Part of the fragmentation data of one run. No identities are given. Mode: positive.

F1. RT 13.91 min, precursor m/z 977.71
313.37 | 3
331.19 | 5
339.48 | 4
387.31 | 3
389.19 | 2
413.17 | 2
449.61 | 3
469.43 | 2
479.41 | 3
497.28 | 7
559.64 | 5
561.44 | 3
565.43 | 3
577.53 | 11
585.58 | 7
595.60 | 13
603.55 | 15
621.59 | 51
639.58 | 100
641.47 | 3
657.60 | 21
707.70 | 7
817.77 | 2
905.77 | 4
923.84 | 11
933.71 | 3
941.73 | 24
959.71 | 95

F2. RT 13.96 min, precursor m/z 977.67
313.36 | 3
331.21 | 5
341.22 | 3
351.43 | 3
369.38 | 4
387.22 | 5
471.50 | 2
479.48 | 5
487.56 | 3
497.22 | 10
547.62 | 3
559.57 | 5
567.51 | 2
577.54 | 12
595.58 | 9
603.50 | 29
605.62 | 4
621.49 | 61
623.62 | 3
639.53 | 100
641.31 | 4
657.65 | 18
707.66 | 5
709.62 | 2
923.67 | 13
933.58 | 3
941.76 | 34
959.68 | 93

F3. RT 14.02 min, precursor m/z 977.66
297.32 | 3
331.32 | 3
369.27 | 2
371.29 | 3
387.37 | 3
417.34 | 3
431.53 | 2
461.36 | 2
469.35 | 3
497.55 | 5
515.41 | 3
559.59 | 6
577.57 | 12
585.64 | 4
595.07 | 2
595.69 | 5
603.52 | 21
621.60 | 48
623.79 | 2
639.57 | 89
641.58 | 4
657.66 | 20
707.77 | 6
905.72 | 3
923.79 | 12
933.64 | 5
941.85 | 27
959.72 | 100

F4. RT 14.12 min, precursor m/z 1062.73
461.43 | 2
639.58 | 4
657.51 | 11
941.67 | 3
959.66 | 15
977.68 | 100
995.60 | 21
1044.66 | 77

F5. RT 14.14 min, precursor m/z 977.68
387.24 | 5
469.33 | 2
471.52 | 2
479.30 | 7
495.32 | 4
497.45 | 6
559.50 | 5
577.62 | 15
585.51 | 4
595.51 | 6
603.52 | 17
621.59 | 54
639.59 | 100
657.49 | 21
923.68 | 7
941.72 | 30
959.75 | 93

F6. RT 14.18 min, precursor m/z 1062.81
461.39 | 2
639.51 | 4
657.46 | 12
941.80 | 2
959.75 | 15
977.68 | 100
995.68 | 23
1044.64 | 78

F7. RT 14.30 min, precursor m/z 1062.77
461.47 | 3
639.47 | 5
657.47 | 11
941.76 | 3
959.70 | 16
977.65 | 100
995.65 | 23
1044.67 | 79

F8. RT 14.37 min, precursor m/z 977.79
331.36 | 3
341.39 | 2
387.32 | 3
449.57 | 2
451.57 | 2
453.47 | 4
479.44 | 6
491.55 | 2
497.60 | 12
513.50 | 2
541.57 | 4
559.55 | 5
577.71 | 5
585.57 | 8
595.64 | 11
603.57 | 25
621.57 | 50
639.50 | 93
640.41 | 4
641.55 | 2
656.91 | 2
657.61 | 16
707.52 | 4
807.66 | 3
905.69 | 2
923.83 | 7
941.70 | 30
959.79 | 100

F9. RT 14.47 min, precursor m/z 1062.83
461.47 | 2
639.52 | 4
657.57 | 11
941.68 | 3
959.80 | 14
977.70 | 100
995.61 | 23
1044.65 | 79

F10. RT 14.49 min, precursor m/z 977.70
313.25 | 3
351.02 | 2
369.31 | 3
387.37 | 4
389.38 | 3
425.30 | 4
443.33 | 2
479.46 | 5
497.37 | 6
513.36 | 2
515.49 | 4
559.66 | 3
567.66 | 3
575.44 | 3
577.58 | 11
585.64 | 4
595.57 | 14
603.61 | 23
621.50 | 53
639.49 | 97
640.14 | 2
641.71 | 3
657.54 | 15
707.71 | 4
751.47 | 3
923.82 | 9
941.81 | 15
959.68 | 100

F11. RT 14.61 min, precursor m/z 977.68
303.11 | 3
343.22 | 4
369.46 | 3
371.48 | 3
387.32 | 7
405.49 | 2
443.54 | 3
459.51 | 2
461.31 | 3
479.41 | 5
495.47 | 2
497.53 | 10
559.73 | 4
577.56 | 6
585.54 | 5
595.71 | 7
603.67 | 24
621.57 | 74
639.51 | 100
657.47 | 24
707.68 | 7
725.82 | 2
751.46 | 3
793.69 | 2
923.74 | 12
933.68 | 4
941.79 | 41
959.68 | 95

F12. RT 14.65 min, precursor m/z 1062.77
461.45 | 3
639.63 | 4
657.51 | 11
941.76 | 3
959.70 | 16
977.76 | 100
995.60 | 22
1044.65 | 81

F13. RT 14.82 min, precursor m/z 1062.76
461.46 | 3
639.49 | 4
657.61 | 11
941.66 | 2
959.73 | 17
977.69 | 100
995.61 | 19
1044.66 | 82

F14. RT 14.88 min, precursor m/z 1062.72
461.44 | 3
639.48 | 5
657.50 | 11
941.64 | 2
959.71 | 15
977.69 | 100
995.59 | 22
1044.67 | 82

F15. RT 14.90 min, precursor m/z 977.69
313.38 | 3
331.25 | 4
347.33 | 2
369.46 | 5
387.16 | 4
389.37 | 2
451.43 | 3
453.56 | 2
455.39 | 3
469.37 | 5
477.47 | 2
479.50 | 6
495.29 | 3
497.48 | 9
529.65 | 2
577.65 | 16
585.54 | 6
595.49 | 11
603.53 | 24
621.55 | 62
639.52 | 100
641.55 | 3
657.46 | 19
707.58 | 5
781.51 | 3
923.64 | 17
941.85 | 32
959.78 | 97

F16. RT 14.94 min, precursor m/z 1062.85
461.38 | 3
639.59 | 4
657.45 | 11
941.76 | 2
959.84 | 14
977.66 | 100
995.60 | 22
1044.65 | 81

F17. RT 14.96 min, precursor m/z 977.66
341.29 | 2
343.49 | 2
369.27 | 4
387.21 | 6
415.51 | 4
425.22 | 3
455.43 | 3
479.37 | 4
485.65 | 2
497.55 | 5
515.58 | 3
559.65 | 7
577.56 | 11
585.47 | 5
595.60 | 10
603.63 | 23
621.55 | 55
639.60 | 100
641.67 | 4
657.58 | 16
685.73 | 3
707.59 | 6
923.75 | 11
933.63 | 2
941.78 | 27
959.74 | 89

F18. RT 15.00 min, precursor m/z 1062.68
461.40 | 3
639.58 | 5
657.55 | 11
941.68 | 2
959.69 | 14
977.66 | 100
995.57 | 21
1044.15 | 11
1044.80 | 70

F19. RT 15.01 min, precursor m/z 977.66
331.26 | 2
349.33 | 3
369.40 | 3
385.17 | 3
387.25 | 4
405.09 | 3
433.24 | 3
435.52 | 2
469.33 | 2
479.32 | 4
497.42 | 9
559.66 | 4
577.62 | 8
585.54 | 5
595.58 | 8
603.62 | 28
621.56 | 60
639.59 | 100
657.56 | 20
669.30 | 3
707.63 | 4
751.74 | 4
905.65 | 2
923.79 | 12
933.72 | 3
941.67 | 26
959.22 | 7
959.86 | 88

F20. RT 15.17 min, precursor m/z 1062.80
461.49 | 2
621.66 | 2
639.55 | 4
657.60 | 11
941.78 | 3
959.79 | 14
977.68 | 100
995.58 | 23
1044.67 | 85

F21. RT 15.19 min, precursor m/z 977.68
325.07 | 3
331.33 | 3
351.26 | 3
369.35 | 3
387.34 | 2
425.48 | 2
451.52 | 3
479.39 | 5
493.41 | 4
497.44 | 8
515.52 | 2
537.59 | 2
541.63 | 4
559.50 | 5
577.55 | 9
585.60 | 7
595.62 | 9
603.56 | 18
605.54 | 3
621.55 | 61
639.56 | 89
641.70 | 2
657.61 | 19
707.61 | 4
725.84 | 2
923.78 | 11
941.84 | 21
959.83 | 100

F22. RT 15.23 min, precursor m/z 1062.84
461.38 | 3
639.52 | 4
657.55 | 10
959.66 | 14
977.70 | 100
995.65 | 23
1044.65 | 80

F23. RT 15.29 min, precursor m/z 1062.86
461.41 | 3
639.56 | 4
657.52 | 12
941.75 | 3
959.77 | 14
977.69 | 100
995.13 | 2
995.74 | 18
1044.66 | 81

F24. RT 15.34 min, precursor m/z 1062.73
449.40 | 2
461.49 | 2
639.60 | 4
657.56 | 11
941.80 | 3
959.75 | 14
977.70 | 100
995.64 | 21
1044.66 | 80

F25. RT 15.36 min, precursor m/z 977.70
331.37 | 3
343.23 | 4
369.31 | 2
405.30 | 2
443.45 | 3
451.50 | 2
461.44 | 3
493.53 | 2
497.48 | 9
559.72 | 5
577.52 | 11
585.56 | 3
595.62 | 9
603.62 | 18
621.58 | 53
623.66 | 2
639.61 | 93
657.61 | 20
707.55 | 3
725.61 | 2
923.80 | 13
941.79 | 31
959.79 | 100

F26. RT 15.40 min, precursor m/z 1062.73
461.38 | 2
639.59 | 5
657.55 | 12
941.76 | 3
959.68 | 14
977.70 | 100
995.57 | 20
1044.66 | 80

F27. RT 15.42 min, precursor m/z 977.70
369.17 | 5
387.34 | 6
389.33 | 3
437.44 | 2
443.56 | 3
461.36 | 4
475.47 | 2
479.37 | 7
497.41 | 9
511.68 | 3
559.57 | 5
565.77 | 3
567.45 | 4
577.59 | 10
585.56 | 3
595.76 | 8
603.53 | 20
621.02 | 4
621.63 | 61
639.51 | 100
657.66 | 17
707.71 | 5
725.76 | 3
753.42 | 2
905.67 | 3
923.71 | 12
941.85 | 39
959.67 | 89

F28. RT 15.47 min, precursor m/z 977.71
305.28 | 2
331.38 | 3
369.27 | 2
387.36 | 5
433.52 | 2
479.45 | 5
495.40 | 2
497.49 | 7
515.32 | 4
547.50 | 3
559.67 | 6
577.57 | 10
585.66 | 9
595.70 | 8
603.57 | 18
621.53 | 51
623.48 | 2
639.60 | 100
657.63 | 15
707.48 | 6
905.81 | 2
923.81 | 11
941.73 | 30
959.72 | 87

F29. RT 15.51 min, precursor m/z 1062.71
461.46 | 3
639.62 | 4
657.55 | 11
941.68 | 3
959.65 | 15
977.69 | 100
995.67 | 23
1044.66 | 88

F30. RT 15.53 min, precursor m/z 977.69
291.35 | 3
325.35 | 3
329.46 | 3
343.53 | 2
369.32 | 2
387.43 | 2
451.46 | 3
453.46 | 4
479.48 | 6
495.49 | 3
497.53 | 14
515.63 | 2
559.62 | 5
577.62 | 12
585.55 | 11
595.56 | 9
603.53 | 22
621.61 | 63
639.55 | 97
641.58 | 3
657.53 | 24
669.56 | 3
707.68 | 4
817.78 | 5
835.76 | 2
923.80 | 11
941.84 | 37
959.69 | 100

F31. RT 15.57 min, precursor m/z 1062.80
461.36 | 3
639.58 | 4
657.49 | 10
941.75 | 3
959.74 | 15
977.70 | 100
995.61 | 20
1044.66 | 77

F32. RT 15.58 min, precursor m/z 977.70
295.19 | 3
313.22 | 4
331.13 | 3
339.31 | 2
345.59 | 3
369.37 | 3
387.42 | 3
393.54 | 2
405.47 | 2
421.41 | 2
443.62 | 2
469.49 | 3
471.30 | 3
479.44 | 6
497.56 | 8
541.58 | 2
559.59 | 7
577.62 | 9
585.51 | 3
595.47 | 12
603.61 | 21
621.62 | 54
639.61 | 93
657.64 | 20
905.60 | 4
923.68 | 6
941.71 | 33
959.77 | 100

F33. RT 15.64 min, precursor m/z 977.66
303.22 | 4
331.36 | 3
341.30 | 3
349.40 | 3
399.45 | 2
435.10 | 2
437.35 | 4
453.53 | 2
455.51 | 2
469.55 | 3
479.44 | 2
497.55 | 4
559.55 | 6
577.64 | 14
585.64 | 6
595.56 | 11
603.66 | 17
621.58 | 59
639.53 | 100
641.69 | 3
657.55 | 30
707.62 | 6
923.70 | 9
941.76 | 31
959.82 | 90

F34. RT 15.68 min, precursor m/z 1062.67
461.45 | 2
639.48 | 4
657.47 | 11
941.82 | 3
959.63 | 12
977.69 | 100
995.10 | 4
995.78 | 19
1044.64 | 82

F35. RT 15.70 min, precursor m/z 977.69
305.34 | 2
331.39 | 3
343.32 | 2
345.39 | 3
369.31 | 4
387.48 | 3
451.37 | 3
455.42 | 3
469.35 | 3
473.43 | 3
479.50 | 5
497.38 | 6
559.51 | 7
567.64 | 2
577.65 | 10
585.64 | 5
595.52 | 11
603.54 | 20
621.54 | 61
639.61 | 100
641.14 | 3
657.64 | 27
669.53 | 2
707.71 | 3
923.25 | 3
923.87 | 9
941.75 | 32
959.78 | 91

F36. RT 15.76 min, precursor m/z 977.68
303.28 | 2
331.27 | 5
341.35 | 3
357.21 | 2
369.36 | 6
375.23 | 2
387.37 | 4
449.50 | 2
479.47 | 4
497.53 | 5
559.64 | 3
577.56 | 10
585.46 | 4
593.70 | 2
595.66 | 8
603.60 | 26
621.60 | 58
623.47 | 3
639.60 | 100
641.50 | 3
657.59 | 22
707.69 | 3
817.68 | 3
923.73 | 14
941.82 | 40
959.77 | 88

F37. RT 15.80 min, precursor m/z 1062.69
449.41 | 2
461.43 | 3
639.49 | 4
657.52 | 11
941.81 | 3
959.74 | 16
977.68 | 100
995.63 | 25
1044.66 | 87

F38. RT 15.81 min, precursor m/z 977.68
331.40 | 5
349.14 | 2
369.42 | 3
387.35 | 5
405.17 | 2
443.52 | 3
453.49 | 3
461.40 | 4
479.46 | 6
531.83 | 7
559.72 | 4
577.54 | 9
585.63 | 3
595.53 | 11
603.58 | 26
621.56 | 53
623.76 | 3
629.50 | 2
639.60 | 100
641.49 | 4
657.57 | 23
707.42 | 5
781.75 | 3
923.71 | 14
933.72 | 2
941.81 | 26
959.22 | 9
959.83 | 94

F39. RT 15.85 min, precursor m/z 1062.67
461.48 | 3
639.55 | 4
657.50 | 11
941.78 | 3
959.67 | 16
977.68 | 100
995.57 | 23
1044.08 | 7
1044.69 | 81

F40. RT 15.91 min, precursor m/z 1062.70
449.40 | 2
461.45 | 3
621.56 | 2
639.59 | 4
657.47 | 11
941.77 | 3
959.81 | 13
977.69 | 100
995.59 | 23
1044.65 | 85

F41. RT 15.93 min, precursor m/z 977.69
313.30 | 2
331.38 | 5
369.33 | 3
387.24 | 6
405.36 | 2
425.51 | 4
443.30 | 2
479.41 | 4
497.34 | 6
513.46 | 2
547.46 | 2
567.52 | 5
577.59 | 8
585.61 | 5
595.69 | 14
603.60 | 22
621.55 | 62
623.45 | 5
639.63 | 98
641.70 | 2
657.57 | 22
707.70 | 8
817.43 | 3
905.90 | 4
923.79 | 11
933.63 | 2
941.78 | 35
959.80 | 100

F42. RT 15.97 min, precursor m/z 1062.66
461.38 | 4
639.49 | 5
657.60 | 12
941.77 | 3
959.73 | 17
977.17 | 13
977.81 | 100
995.55 | 26
1044.64 | 95

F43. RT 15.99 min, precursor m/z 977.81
313.26 | 2
349.32 | 3
369.33 | 4
387.50 | 3
445.58 | 2
461.58 | 2
493.57 | 5
495.61 | 2
497.44 | 5
515.54 | 5
559.49 | 3
577.55 | 7
585.59 | 5
595.53 | 9
603.52 | 23
605.97 | 2
621.64 | 49
623.54 | 3
639.60 | 88
657.52 | 14
707.75 | 3
923.90 | 6
941.85 | 26
959.75 | 100

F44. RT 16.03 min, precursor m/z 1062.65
461.36 | 3
639.56 | 4
657.50 | 12
941.69 | 3
959.66 | 15
977.68 | 100
995.07 | 5
995.79 | 20
1044.64 | 87

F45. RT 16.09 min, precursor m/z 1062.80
461.31 | 2
639.49 | 5
657.49 | 11
941.68 | 3
959.75 | 15
977.78 | 100
995.67 | 23
1044.67 | 85

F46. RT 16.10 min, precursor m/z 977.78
291.30 | 3
293.07 | 3
313.37 | 3
331.12 | 3
369.31 | 5
379.59 | 2
387.31 | 5
405.46 | 3
433.52 | 2
451.45 | 3
455.48 | 3
479.46 | 5
497.50 | 7
547.73 | 4
567.57 | 3
577.61 | 8
585.53 | 7
595.53 | 13
603.48 | 22
621.57 | 66
639.51 | 91
641.65 | 3
657.46 | 20
707.63 | 6
817.50 | 2
923.74 | 11
941.81 | 26
959.78 | 100

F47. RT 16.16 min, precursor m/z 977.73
279.12 | 2
325.38 | 3
345.29 | 3
371.41 | 5
387.31 | 4
417.39 | 2
451.47 | 2
453.37 | 3
469.46 | 3
479.47 | 6
497.51 | 6
515.62 | 3
559.68 | 4
577.65 | 12
585.65 | 6
595.66 | 13
603.51 | 21
621.63 | 48
639.50 | 84
640.28 | 3
657.44 | 16
707.55 | 8
799.72 | 2
923.83 | 9
933.72 | 2
941.75 | 22
959.15 | 6
959.83 | 100

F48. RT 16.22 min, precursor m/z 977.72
329.43 | 2
343.53 | 2
349.25 | 3
387.31 | 6
435.57 | 2
443.35 | 3
453.40 | 4
479.42 | 6
497.48 | 8
515.58 | 3
559.65 | 4
577.68 | 11
585.67 | 5
595.62 | 8
603.54 | 18
621.50 | 60
623.47 | 2
639.61 | 100
641.57 | 3
657.54 | 19
669.46 | 3
695.73 | 2
707.54 | 7
817.60 | 2
923.66 | 9
941.83 | 30
959.70 | 80

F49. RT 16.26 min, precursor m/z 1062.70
461.40 | 2
639.57 | 4
657.52 | 11
941.69 | 3
959.70 | 12
977.66 | 100
995.60 | 20
1044.68 | 81

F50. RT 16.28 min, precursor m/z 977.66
331.38 | 2
343.48 | 2
349.23 | 2
367.33 | 2
369.46 | 5
387.35 | 3
407.30 | 4
479.50 | 6
497.46 | 4
559.61 | 5
577.66 | 8
585.64 | 9
595.48 | 11
603.64 | 25
621.53 | 55
639.53 | 100
657.71 | 22
669.20 | 2
707.63 | 3
781.58 | 3
905.81 | 3
923.87 | 11
941.81 | 28
959.82 | 81

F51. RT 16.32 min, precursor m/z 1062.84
461.45 | 3
639.56 | 5
657.56 | 11
941.73 | 2
959.75 | 14
977.74 | 100
995.59 | 24
1044.67 | 82

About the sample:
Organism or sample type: Celastrus orbiculatus
MS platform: Thermo LTQ
Project: 20200424 Celastrace orbiculatus CBNU
MassIVE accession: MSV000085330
